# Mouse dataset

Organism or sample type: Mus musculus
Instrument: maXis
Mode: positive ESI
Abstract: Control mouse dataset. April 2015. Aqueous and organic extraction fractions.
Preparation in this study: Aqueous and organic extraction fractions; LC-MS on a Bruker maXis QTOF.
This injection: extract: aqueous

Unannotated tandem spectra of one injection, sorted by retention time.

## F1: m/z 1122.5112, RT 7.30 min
**dominant** 229.0804, 357.1383, 244.0892, 133.0584, 293.1082, 235.1102
**intermediate** 129.1008, 470.2220, 399.1636, 571.2676, 186.0784, 226.0770, 231.1028, 216.1435

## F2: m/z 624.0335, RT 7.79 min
**dominant** 622.0289
**intermediate** 540.0047
**minor** 477.9864, 558.0182, 475.9929, 455.9863, 624.0337

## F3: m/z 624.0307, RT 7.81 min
**dominant** 622.0295
**intermediate** 540.0051
**minor** 477.9886, 475.9926, 558.0157, 624.0349, 455.9924

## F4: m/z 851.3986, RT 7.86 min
**dominant** 437.1936
**intermediate** 136.0788, 438.2008, 457.2454, 467.2107, 185.0948, 198.1225, 474.2317, 371.1559, 630.3409, 486.2867, 684.0339, 743.0428, 360.1350

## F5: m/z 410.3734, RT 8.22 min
**dominant** 376.3187
**intermediate** 377.3204, 350.3460, 358.3144, 349.3298, 348.3332, 333.3163, 321.2126, 338.3362, 224.2003, 367.3627, 149.1335, 228.9025, 323.2265

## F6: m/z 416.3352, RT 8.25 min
**dominant** 416.3333
**intermediate** 145.0506, 133.0625, 246.9408, 414.3782, 225.9700, 273.0450, 251.9921, 239.1039, 391.1569, 407.3372, 158.9238, 278.8837, 134.9211

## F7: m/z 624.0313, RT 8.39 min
**dominant** 622.0296
**intermediate** 540.0047
**minor** 477.9883, 558.0171, 624.0332, 475.9958, 393.9723

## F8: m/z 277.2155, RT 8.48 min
**dominant** 184.0728, 124.9988, 162.9457, 180.9575
**intermediate** 104.1050, 192.9564, 112.9918, 212.9438, 118.9187, 136.9307, 198.9665, 228.9754, 154.9407, 181.9641

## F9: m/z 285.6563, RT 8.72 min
**dominant** 136.9285, 184.0727, 162.9490, 112.9887
**intermediate** 104.1066, 210.9644, 131.0009, 247.1147, 181.0256, 124.9988, 198.9654, 118.9215, 154.9410, 190.9636

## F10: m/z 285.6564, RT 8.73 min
**dominant** 162.9455, 184.0719, 131.0025, 180.9563, 136.9289, 154.9403, 192.9588, 112.9905, 198.9660
**intermediate** 118.9183, 104.1060, 172.9509, 149.0100, 216.9719

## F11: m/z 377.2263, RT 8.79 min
**dominant** 184.0741
**intermediate** 124.9996, 166.0601, 286.1596, 153.1736, 314.2102, 184.0310, 240.9473, 310.9063, 233.8340, 172.9419, 186.0508, 162.1285, 156.0592

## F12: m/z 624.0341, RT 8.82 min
**dominant** 622.0293
**intermediate** 540.0074
**minor** 477.9879, 558.0151, 393.9717, 455.9866, 475.9905, 624.0343

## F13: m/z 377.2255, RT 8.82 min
**dominant** 184.0731
**intermediate** 124.9991, 185.0731, 317.1934, 336.1924, 335.1911
**minor** 134.0511, 157.0104, 317.1678, 238.1818, 198.1461, 252.8938, 285.2716, 97.0086

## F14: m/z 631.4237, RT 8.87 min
**dominant** 335.1888, 317.1789
**intermediate** 353.1993, 336.1945, 318.1775, 337.1948
**minor** 354.2061, 115.0771, 336.2372, 601.3707, 276.1353, 454.9841, 500.1340, 367.0913

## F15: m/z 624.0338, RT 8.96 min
**dominant** 622.0289
**intermediate** 540.0051
**minor** 477.9874, 558.0184, 455.9866, 624.0312, 475.9900, 393.9681

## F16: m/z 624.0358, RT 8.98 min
**dominant** 622.0286
**intermediate** 540.0058
**minor** 477.9904, 475.9930, 558.0141, 455.9860, 624.0284, 331.9549

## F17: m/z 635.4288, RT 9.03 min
**dominant** 635.4332
**intermediate** 306.9673
**minor** 486.9716, 313.1949, 404.9348, 468.9977, 486.0761, 479.1619, 505.8230, 628.5883, 480.4162, 181.0864, 342.4219, 262.0426

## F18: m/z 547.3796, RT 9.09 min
**dominant** 547.3778
**intermediate** 393.1236, 184.0718, 347.0520, 364.0508, 416.4779
**minor** 384.0961, 391.0782, 491.1483, 400.9716, 246.9847, 472.4261, 486.2998, 497.0587

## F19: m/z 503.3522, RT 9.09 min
**dominant** 503.3547
**minor** 312.0864, 238.9624, 412.0666, 95.0853, 324.9114, 418.4583, 240.1514, 364.0850, 369.0806, 418.2588, 313.0575, 429.9065, 455.7570

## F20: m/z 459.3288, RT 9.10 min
**dominant** 459.3270
**intermediate** 292.2958
**minor** 233.0341, 317.1059, 368.0145, 120.9664, 272.0560, 314.9442, 208.9249, 258.9331, 265.9420, 325.8878, 351.8773, 152.1480

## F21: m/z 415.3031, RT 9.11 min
**dominant** 415.3012
**intermediate** 337.2024, 333.1512, 257.1332, 315.9197, 337.1971, 219.9287, 294.9422, 154.9346, 287.1265, 364.8448, 98.9717, 248.9465
**minor** 323.2131

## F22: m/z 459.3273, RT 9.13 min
**dominant** 459.3282
**intermediate** 295.1988, 378.4032, 308.9406, 347.0114, 182.9579, 236.9455, 310.9167, 354.8669, 279.0500, 382.9464, 251.0108, 296.1981, 349.0460

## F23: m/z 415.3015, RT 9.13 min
**dominant** 415.3046
**intermediate** 319.1850, 285.9879, 313.9527, 275.9402, 288.9506, 151.0161, 314.1043
**minor** 145.0162, 109.1018, 214.1003, 228.9598, 135.1178, 355.0768

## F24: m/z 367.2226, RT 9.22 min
**dominant** 122.0906, 146.0964, 367.2214, 349.2122, 184.0734, 186.1269, 134.0984, 160.1230, 105.0681, 365.2081, 177.1470, 361.2805, 159.1160, 183.9014

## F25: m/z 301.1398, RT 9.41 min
**dominant** 192.9568, 184.0740, 136.9299, 162.9456, 180.9536, 154.9424, 112.9911, 118.9198, 104.1051, 210.9678, 125.0002, 131.0003
**intermediate** 296.0586, 224.0981

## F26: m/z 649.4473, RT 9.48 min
**dominant** 649.4482
**minor** 585.9988, 184.0755, 104.1078, 510.5268, 555.5517, 452.8513, 426.1061, 619.9954, 348.3361, 484.7208, 506.7609, 526.1953, 290.7701

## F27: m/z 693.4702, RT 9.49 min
**dominant** 693.4727
**intermediate** 495.7728, 653.8815, 526.7570, 438.1284, 408.9335
**minor** 480.5631, 157.0976, 457.2025, 497.0499, 166.0832, 572.9803, 357.0371, 548.7939

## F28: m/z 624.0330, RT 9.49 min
**dominant** 622.0281
**intermediate** 540.0043
**minor** 558.0186, 477.9895, 624.0355, 475.9907, 393.9703

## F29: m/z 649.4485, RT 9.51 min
**dominant** 649.4484
**minor** 539.7538, 397.9326, 411.4850, 428.2863, 557.3122, 575.4905, 583.7510, 483.8276, 104.1086, 289.1096, 557.2041, 428.0062, 121.0672

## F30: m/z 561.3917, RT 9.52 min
**dominant** 561.3948
**minor** 477.2216, 478.2491, 333.2295, 424.6530, 510.8056, 332.8118, 299.9881, 408.9657, 399.9481, 308.9231, 177.9929, 454.0888, 331.2162

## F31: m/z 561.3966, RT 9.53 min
**dominant** 561.3948
**minor** 167.9995, 438.0118, 506.3623, 385.0485, 109.1039, 171.1119, 495.8393, 312.9238, 437.6620, 497.2230, 461.7206, 419.1385, 235.0864

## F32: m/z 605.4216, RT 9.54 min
**dominant** 605.4214
**intermediate** 184.0891
**minor** 162.9484, 478.3450, 348.1430, 370.8148, 425.1208, 388.8695, 436.5094, 486.5369, 185.0772, 244.9807, 547.2100, 432.1047

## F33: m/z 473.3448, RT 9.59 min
**dominant** 473.3435
**minor** 331.1946, 342.8936, 310.8712, 281.9333, 406.9480, 142.9077, 113.0833, 118.9285, 427.1670, 443.2341, 234.8730, 270.9445, 405.8807

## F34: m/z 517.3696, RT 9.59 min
**dominant** 517.3675
**minor** 236.9425, 333.9785, 467.6799, 408.6681, 270.3061, 391.0155, 426.1967, 470.8919, 240.2750, 311.9951, 387.0664, 410.9243, 129.1048

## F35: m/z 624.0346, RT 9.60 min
**dominant** 622.0296
**intermediate** 540.0070
**minor** 558.0146, 477.9915, 393.9709

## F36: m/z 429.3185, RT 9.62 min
**dominant** 429.3195
**intermediate** 188.9202
**minor** 263.0284, 320.0013, 304.2537, 340.6750, 310.0682, 125.0033, 135.0022, 176.8928, 352.3782, 190.9417, 152.0770, 213.0011

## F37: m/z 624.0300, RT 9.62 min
**dominant** 622.0286
**intermediate** 540.0070
**minor** 558.0181, 477.9850, 415.9719

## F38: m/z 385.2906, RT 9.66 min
**dominant** 385.2918
**minor** 306.0928, 373.8949, 207.1110, 301.0177, 315.9731, 310.0717, 339.2338, 134.0672, 229.9276, 354.9644, 225.9612, 295.2057, 353.4362

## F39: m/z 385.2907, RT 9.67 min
**dominant** 385.2917
**intermediate** 236.9331, 188.9173
**minor** 314.2206, 288.9978, 254.9263, 323.9639, 360.2331, 306.0821, 318.9409, 333.9746, 259.1251, 264.9371, 332.0896

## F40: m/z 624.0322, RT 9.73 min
**dominant** 622.0293
**intermediate** 540.0060
**minor** 477.9862, 558.0123, 475.9923, 393.9715

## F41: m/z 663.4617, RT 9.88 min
**dominant** 663.4637
**intermediate** 622.0166, 489.3646, 521.4084
**minor** 526.1683, 612.2991, 592.7247, 236.9731, 594.1307, 241.9655, 477.8448, 323.1777, 329.2092, 343.2513

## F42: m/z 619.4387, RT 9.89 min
**dominant** 540.0046, 455.9865
**intermediate** 477.9876, 558.0182, 619.4420, 415.9718, 393.9756, 351.9598, 413.9778, 331.9525, 475.9958, 269.9404, 291.9451, 292.9277

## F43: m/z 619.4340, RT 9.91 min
**dominant** 540.0067, 619.4404
**intermediate** 558.0168, 477.9890, 475.9937, 455.9879, 415.9726, 541.0087, 331.9576, 393.9724, 353.9608, 413.9728, 351.9601, 457.9837

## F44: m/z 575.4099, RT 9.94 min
**dominant** 575.4159
**intermediate** 472.0282
**minor** 413.0085, 323.0666, 425.1536, 423.9151, 342.8603, 473.2310, 255.8297, 372.8987, 414.8954, 364.9780, 433.8771, 338.0095

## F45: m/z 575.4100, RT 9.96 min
**dominant** 575.4097
**intermediate** 252.9379
**minor** 469.0406, 463.3427, 348.8934, 318.8767, 456.8263, 194.9473, 418.9995, 529.5103, 382.9034, 475.4069, 463.8826, 465.3497

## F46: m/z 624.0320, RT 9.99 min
**dominant** 622.0291
**intermediate** 540.0073
**minor** 558.0169, 477.9880, 393.9692

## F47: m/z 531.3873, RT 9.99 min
**dominant** 531.3881
**minor** 230.9225, 288.0685, 391.3657, 324.8792, 371.8426, 375.7674, 458.0416, 460.1310, 384.8610, 394.3874, 311.9809, 328.8913, 425.8515

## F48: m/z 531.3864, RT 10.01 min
**dominant** 531.3840
**intermediate** 397.0202, 478.4974, 160.9248, 401.9727, 350.9747, 388.0850, 325.3853, 405.4837, 356.3982, 378.3839
**minor** 419.3790, 245.0306, 351.3477

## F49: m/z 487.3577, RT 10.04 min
**dominant** 487.3560
**intermediate** 422.9937
**minor** 250.9005, 438.7077, 407.4217, 336.3941, 363.4170, 163.1085, 331.0569, 366.0282, 136.9342, 409.6502, 442.1786, 399.1703

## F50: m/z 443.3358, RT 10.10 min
**dominant** 443.3301
**intermediate** 338.2101, 291.1674, 258.8820, 309.0948, 317.9999, 158.9440, 221.9345, 366.1997
**minor** 214.9194, 254.8852, 441.2919, 209.9216, 364.7462

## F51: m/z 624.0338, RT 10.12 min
**dominant** 622.0295
**intermediate** 540.0076
**minor** 477.9888, 475.9975, 455.9849

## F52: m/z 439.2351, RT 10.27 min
**dominant** 337.2060, 319.1942
**intermediate** 338.2115, 320.1855, 264.8980, 320.1959, 237.9234, 184.0706, 109.1017, 196.0574, 236.9206, 297.0375, 181.0833, 407.2163

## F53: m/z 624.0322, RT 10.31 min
**dominant** 622.0289
**intermediate** 540.0053
**minor** 477.9861, 393.9697, 558.0162, 455.9866

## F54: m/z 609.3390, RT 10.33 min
**dominant** 609.3381
**intermediate** 402.8437, 592.1570, 455.0049, 386.8661, 401.0430, 387.6534, 380.9894
**minor** 341.9467, 479.1021, 494.5898, 564.2728, 359.3419, 376.2880

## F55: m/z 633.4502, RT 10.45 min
**dominant** 633.4523
**intermediate** 514.0991, 298.9687
**minor** 335.0886, 476.4708, 469.4935, 388.0418, 543.0140, 323.2383, 129.0973, 423.0469, 317.1782, 441.9276, 462.4821

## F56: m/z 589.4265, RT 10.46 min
**dominant** 589.4266
**minor** 318.1926, 389.1678, 276.1386, 341.1526, 461.2674, 422.0773, 425.2234, 452.2924, 456.3351, 415.2685, 476.0017, 180.9552, 323.1775

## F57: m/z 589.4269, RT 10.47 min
**dominant** 589.4299
**intermediate** 374.9771, 485.1333
**minor** 330.8072, 413.1340, 368.2019, 509.1115, 400.8722, 421.4807, 560.7711, 334.6699, 582.8956, 471.9333, 570.6787

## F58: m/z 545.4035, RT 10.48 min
**dominant** 545.3999
**intermediate** 468.3946, 439.2791, 456.2120, 490.4784, 449.2249, 422.0243, 341.0718, 420.1457, 306.8733, 328.0474, 349.1241, 437.4914, 130.9993

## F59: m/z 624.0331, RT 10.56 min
**dominant** 622.0281
**intermediate** 540.0056
**minor** 477.9897, 558.0182, 393.9722, 624.0337

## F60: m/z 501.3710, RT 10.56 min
**dominant** 501.3760
**intermediate** 397.3848, 363.9709, 457.7219, 279.9715, 393.4036, 420.9370, 119.0862, 269.9002, 333.0695, 393.8811, 327.8308, 332.0641, 422.9811

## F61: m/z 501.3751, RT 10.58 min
**dominant** 501.3756
**intermediate** 384.0412, 364.0771, 344.3834, 425.2107, 347.9422, 367.8464, 296.9621, 257.0052, 337.9799, 265.0860, 349.8976, 387.9200, 492.1321

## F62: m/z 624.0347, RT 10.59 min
**dominant** 622.0283
**intermediate** 540.0082
**minor** 477.9909, 558.0171, 393.9712, 475.9914

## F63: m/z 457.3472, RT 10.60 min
**dominant** 457.3480
**intermediate** 331.2155, 311.1894, 319.1967, 277.1248, 293.1866, 353.8325, 439.8336, 51.0147, 96.0659, 415.1516, 195.0806, 288.9876, 317.1732

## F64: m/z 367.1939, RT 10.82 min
**dominant** 367.1935
**intermediate** 191.0376, 104.9987
**minor** 281.1798, 249.0776, 145.0277, 228.0683, 171.0365, 317.2007, 311.1966, 319.2006, 204.0862, 168.8778, 259.1010

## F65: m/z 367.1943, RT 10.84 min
**dominant** 367.1945
**intermediate** 104.9989, 210.0535
**minor** 119.0865, 277.1043, 231.0699, 329.2409, 219.0677, 259.0999, 237.0776, 111.9854, 133.0307, 209.0528, 249.0801

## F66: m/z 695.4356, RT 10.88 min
**dominant** 367.1912
**intermediate** 368.1971, 319.2021, 369.2250
**minor** 252.1536, 382.0356, 693.4513, 554.3610, 160.1205, 215.0730, 322.0944, 378.6782, 385.2204, 126.0513

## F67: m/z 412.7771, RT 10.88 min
**dominant** 367.1938
**intermediate** 337.2041, 319.1924, 368.1918, 327.2169, 359.2534, 338.2049
**minor** 191.0351, 240.0991, 320.1974, 375.0850, 221.1525, 172.0348, 175.1421

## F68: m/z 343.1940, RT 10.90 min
**dominant** 343.1930, 319.1924, 337.2050
**intermediate** 320.1926, 321.2270, 323.1850, 119.0130, 338.2073, 211.0655, 189.1691, 195.0779, 321.1947, 287.2335, 110.9777

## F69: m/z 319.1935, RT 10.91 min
**dominant** 319.1926
**minor** 175.1477, 133.0345, 189.1593, 245.2264, 159.0468, 133.0987, 175.0788, 190.0515, 185.0501, 204.0660, 110.9725, 123.1147, 147.1426

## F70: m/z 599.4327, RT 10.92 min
**dominant** 337.2044, 319.1941
**intermediate** 338.2070, 320.1970
**minor** 355.2144, 321.1985, 339.2122

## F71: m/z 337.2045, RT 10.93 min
**dominant** 337.2035, 319.1966
**intermediate** 170.9975, 199.0257, 184.9849, 165.0208, 174.9896, 179.0118, 185.0108, 199.0013, 131.0005, 189.0033, 239.0609, 172.9894

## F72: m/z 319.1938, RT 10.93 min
**dominant** 319.1939
**intermediate** 221.0839
**minor** 153.0199, 97.9631, 133.0977, 135.1144, 163.1480, 263.1306, 73.0349, 155.0388, 147.1185, 269.1129, 186.0532, 123.1178

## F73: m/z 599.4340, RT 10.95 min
**dominant** 337.2044, 319.1946
**intermediate** 338.2078, 320.1984
**minor** 355.2169, 339.2094

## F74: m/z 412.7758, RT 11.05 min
**dominant** 337.2033, 319.1925, 320.1997
**intermediate** 338.2090, 367.1974, 411.2348, 169.0373, 327.2163, 169.9709, 110.9703, 342.2140, 257.1429, 145.0258, 201.8969

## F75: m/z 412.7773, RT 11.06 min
**dominant** 319.1972, 337.2036
**intermediate** 338.2083, 320.1949, 341.1983, 367.1937, 321.2040, 288.8354, 303.2197, 411.2468, 321.2447, 77.9682, 353.2339, 360.6941

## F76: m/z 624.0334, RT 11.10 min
**dominant** 622.0292
**intermediate** 540.0051
**minor** 558.0172, 393.9707, 477.9893

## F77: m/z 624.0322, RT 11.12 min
**dominant** 622.0291
**intermediate** 540.0040
**minor** 477.9890, 624.0297, 558.0134, 393.9699, 475.9923, 455.9854

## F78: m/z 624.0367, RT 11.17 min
**dominant** 622.0294
**intermediate** 540.0057
**minor** 558.0162, 624.0336, 477.9939

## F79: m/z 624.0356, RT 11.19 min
**dominant** 622.0294
**intermediate** 540.0068
**minor** 477.9871, 624.0298, 558.0193, 393.9695, 455.9909, 475.9941

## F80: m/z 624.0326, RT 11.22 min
**dominant** 622.0297
**intermediate** 540.0062
**minor** 477.9902, 558.0150, 393.9724, 624.0277, 455.9898

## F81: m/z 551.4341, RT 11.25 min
**dominant** 295.1934, 313.2049, 331.2145
**intermediate** 343.1853, 304.2397, 315.2040, 525.9993, 273.1637, 314.2073, 546.2795, 350.2332, 263.0069, 350.1588, 453.7244

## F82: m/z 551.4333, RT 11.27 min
**dominant** 313.2039, 331.2140, 295.1937, 257.2445
**intermediate** 314.2032, 332.2162, 296.1910, 506.3587, 343.1978, 107.0855, 501.5728
**minor** 139.1522, 417.8154, 149.1338

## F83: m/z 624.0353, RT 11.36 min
**dominant** 622.0301
**intermediate** 540.0060
**minor** 477.9841, 558.0162, 393.9725, 624.0312, 455.9873

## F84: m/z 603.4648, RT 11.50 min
**dominant** 339.2200, 321.2090
**intermediate** 357.2280, 322.2132, 340.2261
**minor** 337.2047, 341.2578, 341.2239, 319.1905, 358.2302, 323.2078, 396.2073, 120.0444, 456.1647

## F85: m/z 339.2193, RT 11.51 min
**dominant** 339.2213, 321.2077
**intermediate** 197.0788, 337.2112, 189.0021, 159.9340, 229.1225, 234.0834, 152.0130, 153.0202, 305.2574, 88.0139, 166.0959, 295.1913

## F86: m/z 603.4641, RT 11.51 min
**dominant** 339.2211, 321.2102
**intermediate** 357.2329, 340.2250, 322.2120, 358.2290
**minor** 341.2213, 319.1918, 337.2012, 323.2188, 343.2234

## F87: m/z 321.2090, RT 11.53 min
**dominant** 321.2104
**intermediate** 313.3708, 265.2503, 149.1304, 319.1909, 139.1111, 139.0839
**minor** 123.9906, 239.0669, 251.9291, 153.0257, 213.1344, 285.1704, 223.0973

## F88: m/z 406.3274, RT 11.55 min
**dominant** 339.2201, 321.2100
**intermediate** 322.2157, 340.2234, 357.2316, 331.2132
**minor** 233.1172, 337.2002, 360.3246, 357.1912, 341.2232, 184.0704, 358.2202, 406.3273

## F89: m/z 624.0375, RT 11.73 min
**dominant** 622.0298
**intermediate** 540.0053
**minor** 477.9892, 455.9853, 475.9964, 558.0120, 415.9691, 413.9775, 624.0317, 393.9722

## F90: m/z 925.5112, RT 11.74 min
**dominant** 337.2728
**intermediate** 338.2710, 623.1907, 585.2087, 864.3235, 339.2780, 749.3162, 689.6406, 363.0338, 749.0329
**minor** 616.7881, 642.1327, 155.0042, 514.0673

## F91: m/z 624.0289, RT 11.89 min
**dominant** 622.0295
**intermediate** 540.0071
**minor** 477.9918, 455.9856, 475.9905, 558.0134
